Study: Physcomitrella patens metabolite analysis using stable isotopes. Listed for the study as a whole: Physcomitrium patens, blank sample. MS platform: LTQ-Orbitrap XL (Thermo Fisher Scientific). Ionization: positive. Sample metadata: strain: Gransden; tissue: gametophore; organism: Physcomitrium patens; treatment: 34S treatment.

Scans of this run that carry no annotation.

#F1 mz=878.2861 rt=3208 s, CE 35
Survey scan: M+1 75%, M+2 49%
m/z	250.992	265.246	267.049	269.275	281.086	284.917	296.991	325.025	327.225	341.088	355.104	356.086	363.304	365.340	370.978	372.092	429.078	444.848	445.796	502.883	519.069	576.601	651.477	667.849	668.775	669.531	670.538	795.561	796.589	797.661	813.488	814.287	815.261	830.773	841.094	860.614
rel_int	0.054	0.057	0.209	0.064	0.346	0.045	0.051	0.106	0.045	0.239	1.000	0.178	0.121	0.084	0.249	0.044	0.264	0.210	0.070	0.187	0.098	0.126	0.048	0.044	0.044	0.120	0.062	0.088	0.051	0.059	0.110	0.284	0.282	0.055	0.044	0.045

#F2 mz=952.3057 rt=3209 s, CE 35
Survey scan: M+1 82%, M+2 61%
m/z	281.146	324.991	341.079	344.375	355.208	371.004	429.062	444.901	501.261	503.026	517.412	519.141	521.153	605.117	671.355	672.508	699.408	805.510	806.728	809.010	824.954	842.401	870.125	887.556	888.538	905.137
rel_int	0.177	0.138	0.396	0.043	0.375	0.254	1.000	0.270	0.053	0.047	0.068	0.057	0.046	0.046	0.061	0.064	0.116	0.052	0.063	0.076	0.044	0.052	0.041	0.047	0.351	0.043

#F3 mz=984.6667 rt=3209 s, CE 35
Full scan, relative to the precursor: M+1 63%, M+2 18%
m/z	335.360	337.342	523.526	597.508	615.449
rel_int	0.054	0.231	0.057	0.294	1.000

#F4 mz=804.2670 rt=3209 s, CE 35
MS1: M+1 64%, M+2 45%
m/z	267.048	281.085	296.966	325.083	340.794	341.409	342.149	355.064	371.049	429.038	444.961	503.131	518.847	521.359	522.378	523.340	524.352	576.502	577.483	578.413	595.082	596.473	605.566	622.237	623.482	624.448	740.401
rel_int	0.043	0.315	0.085	0.041	0.214	0.091	0.077	0.070	0.173	0.129	0.117	0.229	0.051	0.237	0.729	1.000	0.346	0.105	0.225	0.189	0.063	0.135	0.052	0.089	0.190	0.208	0.142

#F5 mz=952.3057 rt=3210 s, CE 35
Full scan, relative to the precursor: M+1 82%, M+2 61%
m/z	267.164	281.085	325.143	341.135	342.006	355.174	356.042	370.903	371.882	429.008	430.081	444.934	445.912	502.855	518.825	650.695	682.470	683.973	825.503	851.366	871.398	887.744	888.544	889.454	935.648
rel_int	0.127	0.157	0.247	0.408	0.129	0.659	0.077	0.346	0.059	1.000	0.307	0.507	0.224	0.103	0.065	0.073	0.108	0.062	0.062	0.046	0.069	0.246	0.316	0.148	0.083

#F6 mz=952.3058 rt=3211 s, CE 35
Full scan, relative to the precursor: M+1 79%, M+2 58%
m/z	267.117	281.181	325.034	327.090	341.074	355.042	356.209	371.194	428.966	430.082	444.958	503.129	576.891	591.531	673.304	869.003	869.692	887.147	888.457	889.484	905.283	916.638
rel_int	0.051	0.142	0.125	0.064	0.321	0.452	0.046	0.172	1.000	0.099	0.252	0.141	0.057	0.059	0.044	0.040	0.082	0.065	0.227	0.095	0.062	0.040

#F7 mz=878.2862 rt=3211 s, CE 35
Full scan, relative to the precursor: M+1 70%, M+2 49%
m/z	267.078	281.214	296.952	325.110	328.138	341.146	355.185	363.283	364.406	365.443	366.229	370.964	415.246	429.063	445.108	502.770	519.094	576.731	669.058	670.812	813.868	814.613	832.423	841.456	859.817
rel_int	0.098	0.278	0.053	0.086	0.043	0.218	1.000	0.091	0.115	0.041	0.049	0.247	0.046	0.202	0.209	0.150	0.069	0.058	0.114	0.041	0.278	0.300	0.122	0.060	0.040

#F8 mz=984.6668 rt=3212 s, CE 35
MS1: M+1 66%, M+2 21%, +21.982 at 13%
m/z	335.268	337.300	523.510	597.433	615.512
rel_int	0.057	0.236	0.077	0.267	1.000

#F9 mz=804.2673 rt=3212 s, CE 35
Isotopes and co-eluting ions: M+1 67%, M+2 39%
m/z	280.993	340.332	341.194	342.235	355.277	370.960	429.091	445.140	502.934	521.397	522.357	523.399	524.465	577.419	578.526	594.729	595.667	596.574	622.523	623.699	624.564	740.115	785.995
rel_int	0.154	0.061	0.127	0.044	0.055	0.125	0.155	0.105	0.152	0.254	0.756	1.000	0.240	0.110	0.111	0.040	0.133	0.072	0.046	0.088	0.067	0.066	0.047

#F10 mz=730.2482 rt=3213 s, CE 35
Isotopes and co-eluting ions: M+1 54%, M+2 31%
m/z	207.196	223.116	251.130	265.051	267.139	281.236	296.992	313.350	341.201	355.086	370.942	429.012	444.366	445.001	505.132	519.019	648.356	666.076	666.731	683.715	711.493
rel_int	0.058	0.103	0.073	0.053	0.089	0.175	0.096	0.394	0.203	0.250	0.465	1.000	0.070	0.643	0.161	0.053	0.078	0.081	0.164	0.054	0.050

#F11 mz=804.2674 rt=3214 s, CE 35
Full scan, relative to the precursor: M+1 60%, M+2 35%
m/z	266.998	281.115	339.282	341.283	342.278	355.058	370.907	429.123	444.974	502.853	503.874	518.705	521.381	522.427	523.414	524.380	525.495	576.614	577.612	578.495	595.612	596.546	603.525	604.520	605.594	606.511	619.849	620.836	621.611	622.576	623.522	624.471	625.538	740.494	767.308	768.606
rel_int	0.065	0.243	0.081	0.107	0.114	0.093	0.110	0.099	0.089	0.172	0.064	0.052	0.162	0.413	0.375	0.199	0.076	0.054	0.065	0.069	0.067	0.052	0.066	0.158	0.160	0.094	0.072	0.191	0.308	0.750	1.000	0.597	0.187	0.149	0.117	0.085

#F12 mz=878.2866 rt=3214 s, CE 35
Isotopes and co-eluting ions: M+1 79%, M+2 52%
m/z	251.013	267.070	281.208	324.905	341.172	355.071	363.366	365.357	371.149	429.117	444.958	502.808	518.838	541.428	576.852	670.227	778.365	796.504	813.611	814.634	841.318	842.283
rel_int	0.079	0.124	0.380	0.166	0.240	1.000	0.065	0.123	0.181	0.366	0.466	0.309	0.191	0.045	0.052	0.309	0.042	0.102	0.120	0.357	0.073	0.041

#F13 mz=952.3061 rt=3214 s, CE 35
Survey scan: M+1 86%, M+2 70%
m/z	266.968	281.193	324.941	327.227	341.171	355.150	371.141	415.140	429.008	445.073	503.242	518.748	576.318	673.413	674.329	887.552	888.481
rel_int	0.064	0.102	0.069	0.047	0.314	0.421	0.283	0.080	1.000	0.183	0.048	0.060	0.054	0.049	0.054	0.126	0.101

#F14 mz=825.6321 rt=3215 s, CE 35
m/z	337.304	338.265	339.413	600.408	601.520	602.563	617.561	618.547	619.611	620.521
rel_int	0.089	0.186	0.174	0.103	0.297	0.385	0.068	0.317	1.000	0.984

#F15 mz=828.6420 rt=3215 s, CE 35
m/z	337.305	338.315	339.329	340.362	341.337	600.450	601.445	602.558	603.528	618.816	619.504	620.509	621.594
rel_int	0.088	0.180	0.177	0.113	0.073	0.040	0.161	0.406	0.317	0.169	0.386	1.000	0.877

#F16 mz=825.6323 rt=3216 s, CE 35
m/z	337.365	338.295	339.371	340.384	599.509	600.545	601.550	602.512	603.573	617.474	618.506	619.593	620.529	621.482
rel_int	0.173	0.230	0.161	0.074	0.101	0.338	0.329	0.222	0.083	0.294	1.000	0.929	0.643	0.201

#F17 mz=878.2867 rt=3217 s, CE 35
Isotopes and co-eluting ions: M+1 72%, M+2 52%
m/z	267.050	281.170	296.965	298.878	325.213	326.948	341.142	355.139	361.123	371.009	414.805	428.912	445.008	502.790	507.658	518.790	665.771	669.674	670.432	803.467	814.135	814.752	831.508	859.453
rel_int	0.230	0.331	0.063	0.044	0.073	0.055	0.165	1.000	0.041	0.263	0.042	0.107	0.235	0.166	0.041	0.044	0.050	0.041	0.043	0.048	0.191	0.223	0.049	0.040

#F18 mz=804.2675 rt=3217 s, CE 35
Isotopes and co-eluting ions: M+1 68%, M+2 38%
m/z	281.074	340.976	355.192	371.019	429.049	445.002	502.716	518.934	521.403	522.443	523.394	524.369	576.490	577.508	578.468	596.525	621.938	622.925	623.767	624.579	740.075
rel_int	0.167	0.145	0.102	0.128	0.169	0.141	0.158	0.073	0.244	1.000	0.960	0.490	0.051	0.070	0.069	0.068	0.042	0.070	0.084	0.103	0.139

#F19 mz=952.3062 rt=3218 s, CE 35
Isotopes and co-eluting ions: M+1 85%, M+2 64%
m/z	267.163	281.217	325.165	327.210	341.159	355.139	370.799	429.069	444.927	502.994	518.988	681.423	879.680	888.441	906.405	933.678	936.096
rel_int	0.076	0.121	0.255	0.045	0.291	0.524	0.135	1.000	0.445	0.053	0.146	0.053	0.043	0.183	0.103	0.057	0.048

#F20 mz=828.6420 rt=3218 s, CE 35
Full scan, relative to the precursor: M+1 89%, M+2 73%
m/z	337.319	338.346	339.334	340.402	341.415	600.724	601.630	602.577	603.559	617.785	618.759	619.579	620.575	621.563
rel_int	0.099	0.151	0.179	0.132	0.046	0.054	0.165	0.302	0.326	0.063	0.108	0.311	0.931	1.000

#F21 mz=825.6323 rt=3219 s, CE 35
m/z	336.739	337.391	338.347	339.363	599.551	600.526	601.469	602.578	603.588	617.647	618.585	619.505	620.508	621.521
rel_int	0.065	0.189	0.267	0.155	0.119	0.268	0.322	0.222	0.109	0.472	0.961	1.000	0.727	0.277

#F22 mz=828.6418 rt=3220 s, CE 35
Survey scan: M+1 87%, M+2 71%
m/z	337.266	338.314	339.351	340.417	341.422	601.510	602.514	603.592	617.823	618.789	619.697	620.502	621.505
rel_int	0.052	0.142	0.156	0.102	0.056	0.136	0.303	0.326	0.055	0.127	0.451	0.755	1.000

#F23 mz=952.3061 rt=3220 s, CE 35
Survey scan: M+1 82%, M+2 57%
m/z	267.019	281.110	295.154	324.984	327.105	341.020	355.037	371.066	373.068	429.032	444.954	503.099	505.504	518.768	632.527	655.993	673.500	674.643	837.532	870.788	887.380	888.636	933.892	935.190
rel_int	0.154	0.153	0.051	0.325	0.064	0.502	0.518	0.180	0.052	1.000	0.292	0.096	0.040	0.085	0.045	0.047	0.047	0.051	0.041	0.073	0.043	0.447	0.052	0.075

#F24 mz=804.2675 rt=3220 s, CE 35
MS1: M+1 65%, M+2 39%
m/z	267.177	281.102	341.208	355.045	370.891	429.004	445.041	502.824	518.716	521.349	522.359	523.379	524.458	596.665	622.635	623.661	624.637	740.147
rel_int	0.056	0.204	0.133	0.061	0.101	0.115	0.074	0.176	0.064	0.180	0.695	1.000	0.272	0.044	0.043	0.117	0.075	0.060

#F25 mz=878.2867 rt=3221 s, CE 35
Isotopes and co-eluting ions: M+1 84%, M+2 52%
m/z	248.971	251.079	267.069	281.153	296.771	325.200	341.093	355.157	371.112	415.056	429.013	445.020	518.757	565.179	671.116	796.382	813.580	814.282	814.978	831.648	858.764
rel_int	0.055	0.101	0.252	0.501	0.080	0.123	0.234	1.000	0.318	0.045	0.193	0.425	0.126	0.040	0.058	0.081	0.108	0.610	0.123	0.049	0.049

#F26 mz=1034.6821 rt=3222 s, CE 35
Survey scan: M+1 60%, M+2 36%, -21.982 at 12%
m/z	359.363	361.257	362.290	363.318	555.513	573.507	574.420	647.482	648.687	665.460	666.551	809.208
rel_int	0.046	1.000	0.178	0.073	0.076	0.099	0.047	0.180	0.041	0.758	0.239	0.043

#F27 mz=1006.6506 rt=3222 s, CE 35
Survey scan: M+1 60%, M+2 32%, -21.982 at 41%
m/z	313.337	327.215	368.952	377.308	443.216	527.376	553.187	597.620	632.898	637.715	663.371	665.261	695.287	701.689	717.188	739.621	743.518	747.614	749.344	760.827	779.568	797.247	809.518	829.537	854.590	868.447	895.888	907.201	917.385	924.494	930.330	943.212	959.806	960.888	962.555	988.997
rel_int	0.202	0.355	0.243	0.235	0.249	0.368	0.393	0.218	0.159	0.435	0.680	1.000	0.853	0.351	0.207	0.182	0.354	0.266	0.958	0.254	0.177	0.291	0.249	0.254	0.796	0.177	0.719	0.159	0.420	0.147	0.231	0.194	0.749	0.147	0.184	0.215

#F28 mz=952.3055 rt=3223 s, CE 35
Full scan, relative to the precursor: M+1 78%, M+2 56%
m/z	266.984	281.132	325.010	341.133	355.151	371.092	428.950	444.919	502.947	517.523	641.073	655.353	681.487	871.151	888.561	933.693
rel_int	0.101	0.211	0.331	0.499	0.436	0.298	1.000	0.260	0.063	0.040	0.043	0.093	0.109	0.043	0.335	0.071

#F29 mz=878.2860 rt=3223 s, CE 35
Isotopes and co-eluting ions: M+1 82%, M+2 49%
m/z	251.130	267.085	281.087	296.872	325.096	327.049	340.977	355.021	363.240	364.393	370.951	415.048	429.090	445.035	502.902	576.703	670.331	796.100	814.099	814.753	832.023	860.420
rel_int	0.044	0.182	0.257	0.042	0.135	0.041	0.159	1.000	0.041	0.042	0.377	0.089	0.242	0.305	0.278	0.185	0.086	0.058	0.158	0.294	0.056	0.041

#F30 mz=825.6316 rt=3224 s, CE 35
m/z	337.327	338.355	339.323	340.383	599.644	600.512	601.555	602.484	617.659	618.645	619.567	620.548
rel_int	0.108	0.133	0.091	0.061	0.047	0.138	0.273	0.287	0.087	0.396	0.870	1.000

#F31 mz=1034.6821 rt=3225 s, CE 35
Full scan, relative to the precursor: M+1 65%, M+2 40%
m/z	361.289	362.248	363.406	555.505	573.594	647.525	648.575	665.440	666.490	809.285
rel_int	1.000	0.133	0.118	0.061	0.099	0.158	0.043	0.880	0.268	0.052

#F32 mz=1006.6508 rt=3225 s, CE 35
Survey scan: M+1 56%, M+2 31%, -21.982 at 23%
m/z	323.312	325.160	365.274	411.007	421.182	435.379	505.552	527.495	551.687	555.528	567.827	570.344	573.347	589.629	608.627	634.422	642.767	647.584	665.432	684.444	695.568	749.601	767.645	822.866	832.647	860.014	895.397	901.938	907.678	924.593	928.856	942.496	947.062	952.138	970.507	988.785
rel_int	0.239	0.151	0.098	0.162	0.107	0.282	0.151	0.514	0.131	0.119	0.159	0.240	0.168	0.154	0.162	0.116	0.133	0.131	1.000	0.101	0.331	0.284	0.123	0.212	0.104	0.133	0.660	0.128	0.476	0.322	0.148	0.339	0.312	0.145	0.121	0.394

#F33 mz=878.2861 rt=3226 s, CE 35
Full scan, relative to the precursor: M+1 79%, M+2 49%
m/z	250.958	267.090	281.131	296.984	341.025	355.057	370.946	428.999	444.986	486.205	502.885	518.927	576.551	592.887	649.201	669.466	670.675	813.941	814.659	821.726
rel_int	0.043	0.164	0.389	0.057	0.098	1.000	0.335	0.213	0.369	0.065	0.326	0.083	0.055	0.059	0.045	0.055	0.042	0.269	0.182	0.044

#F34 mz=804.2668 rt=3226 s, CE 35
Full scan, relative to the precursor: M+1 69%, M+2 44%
m/z	267.100	281.198	341.139	355.122	371.038	428.930	444.951	502.836	518.752	521.399	522.469	523.369	524.417	591.181	605.634	621.619	622.741	623.616	624.559	740.138	785.509
rel_int	0.110	0.353	0.182	0.152	0.139	0.200	0.209	0.316	0.048	0.272	0.676	1.000	0.244	0.058	0.060	0.040	0.224	0.256	0.186	0.168	0.051

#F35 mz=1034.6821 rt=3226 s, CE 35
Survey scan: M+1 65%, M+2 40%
m/z	359.311	361.296	362.322	363.315	523.325	573.425	574.596	647.525	648.473	665.468	666.575	809.299
rel_int	0.049	1.000	0.127	0.077	0.040	0.158	0.050	0.133	0.048	0.877	0.230	0.083

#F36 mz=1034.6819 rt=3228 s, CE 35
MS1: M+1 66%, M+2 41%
m/z	359.298	361.261	362.276	363.367	555.466	573.502	647.482	648.410	665.430	666.505
rel_int	0.066	1.000	0.133	0.108	0.105	0.123	0.167	0.048	0.806	0.205

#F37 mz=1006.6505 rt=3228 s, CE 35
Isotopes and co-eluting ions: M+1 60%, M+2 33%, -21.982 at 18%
m/z	330.961	359.208	361.259	377.153	380.963	383.350	455.466	478.477	490.288	513.759	554.058	568.365	581.593	592.585	610.254	639.555	657.544	665.762	678.143	686.005	695.598	729.591	733.248	746.486	749.601	779.497	809.333	826.232	895.438	907.754	924.845	942.700	943.601	974.676	975.807	989.177
rel_int	0.242	0.259	0.508	0.149	0.136	0.466	0.448	0.121	0.098	0.426	0.195	0.328	0.215	0.176	0.383	0.244	0.471	0.701	0.203	0.651	0.694	0.286	0.213	0.209	0.461	0.099	0.468	0.153	1.000	0.190	0.507	0.584	0.390	0.183	0.328	0.378

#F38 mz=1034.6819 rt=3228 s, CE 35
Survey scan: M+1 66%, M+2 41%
m/z	361.272	362.403	363.420	555.455	573.536	647.491	665.488	666.532	809.274
rel_int	1.000	0.113	0.041	0.081	0.133	0.182	0.896	0.151	0.044

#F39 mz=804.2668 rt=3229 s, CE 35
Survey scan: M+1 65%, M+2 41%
m/z	249.139	250.946	267.086	281.181	297.068	325.108	338.332	341.167	355.042	371.010	428.522	429.129	444.937	502.926	518.928	521.242	522.470	523.343	524.310	577.382	578.428	621.818	623.557	624.403	740.058	740.688	768.063
rel_int	0.074	0.047	0.123	0.477	0.090	0.041	0.072	0.152	0.244	0.351	0.066	0.380	0.198	0.408	0.107	0.206	0.895	1.000	0.332	0.071	0.093	0.054	0.121	0.156	0.080	0.204	0.046

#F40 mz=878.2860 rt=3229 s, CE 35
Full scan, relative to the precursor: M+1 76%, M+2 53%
m/z	251.132	267.207	281.212	296.974	325.129	341.183	355.228	371.083	429.088	444.894	502.787	518.908	576.735	666.269	670.703	756.505	796.778	814.414	815.340	831.128	860.059
rel_int	0.059	0.141	0.272	0.043	0.149	0.203	1.000	0.240	0.146	0.338	0.082	0.092	0.050	0.081	0.047	0.046	0.106	0.463	0.057	0.050	0.077
